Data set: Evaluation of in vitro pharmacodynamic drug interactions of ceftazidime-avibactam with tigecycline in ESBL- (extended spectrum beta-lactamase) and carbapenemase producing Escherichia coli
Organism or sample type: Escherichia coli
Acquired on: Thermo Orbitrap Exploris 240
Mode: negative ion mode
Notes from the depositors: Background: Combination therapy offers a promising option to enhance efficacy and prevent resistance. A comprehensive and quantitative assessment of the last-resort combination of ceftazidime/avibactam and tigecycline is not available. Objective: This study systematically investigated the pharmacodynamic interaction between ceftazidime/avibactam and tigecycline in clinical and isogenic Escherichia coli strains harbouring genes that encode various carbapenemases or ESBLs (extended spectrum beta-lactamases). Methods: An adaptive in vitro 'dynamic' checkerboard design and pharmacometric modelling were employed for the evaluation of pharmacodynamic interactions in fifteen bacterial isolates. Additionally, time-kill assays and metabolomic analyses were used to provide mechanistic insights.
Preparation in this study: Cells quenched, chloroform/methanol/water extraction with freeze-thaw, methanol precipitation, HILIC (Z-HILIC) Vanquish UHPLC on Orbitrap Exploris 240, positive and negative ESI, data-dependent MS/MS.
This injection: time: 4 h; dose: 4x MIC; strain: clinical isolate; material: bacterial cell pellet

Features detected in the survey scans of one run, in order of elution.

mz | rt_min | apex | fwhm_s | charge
846.517 | 1.60 | 2.6e5 | 3 | -
203.940 | 1.60 | 2.5e5 | 3 | -
840.478 | 1.60 | 2.5e5 | 2 | -
101.025 | 1.60 | 2.2e5 | 7 | -
193.087 | 1.60 | 2.2e5 | 4 | -
239.970 | 1.60 | 2.1e5 | 5 | -
632.429 | 1.60 | 2.0e5 | 2 | -
229.108 | 1.60 | 1.9e5 | 3 | -
218.828 | 1.60 | 1.9e5 | 3 | -
309.125 | 1.60 | 1.9e5 | 4 | -
149.061 | 1.60 | 1.7e5 | 6 | -
301.166 | 1.60 | 1.7e5 | 4 | -
676.491 | 1.60 | 1.6e5 | 2 | -
194.974 | 1.61 | 2.2e6 | 4 | -
316.727 | 1.61 | 2.1e6 | 3 | -
101.061 | 1.61 | 1.7e6 | 24 | -
405.660 | 1.61 | 1.3e6 | 3 | -
399.666 | 1.61 | 1.1e6 | 3 | -
464.279 | 1.61 | 1.0e6 | 4 | 1
325.120 | 1.61 | 8.6e5 | 3 | -
227.794 | 1.61 | 7.5e5 | 3 | -
233.093 | 1.61 | 7.0e5 | 3 | -
241.083 | 1.61 | 6.3e5 | 3 | -
180.957 | 1.61 | 6.2e5 | 3 | -
87.045 | 1.61 | 5.5e5 | 17 | -
318.724 | 1.61 | 4.3e5 | 2 | -
492.595 | 1.61 | 3.8e5 | 3 | -
136.967 | 1.61 | 2.7e5 | 2 | -
214.145 | 1.61 | 2.4e5 | 4 | -
134.047 | 1.61 | 2.1e5 | 4 | -
132.868 | 1.62 | 1.7e6 | 4 | -
143.072 | 1.62 | 6.8e5 | 8 | -
185.093 | 1.62 | 1.4e5 | 2 | -
153.067 | 1.62 | 1.3e5 | 2 | -
424.248 | 1.64 | 5.4e5 | 8 | 1
199.007 | 1.64 | 5.3e5 | 5 | -
584.273 | 1.64 | 1.5e5 | 6 | -
319.130 | 1.64 | 1.5e5 | 4 | -
412.319 | 1.64 | 1.1e5 | 4 | -
137.025 | 1.65 | 2.5e5 | 4 | -
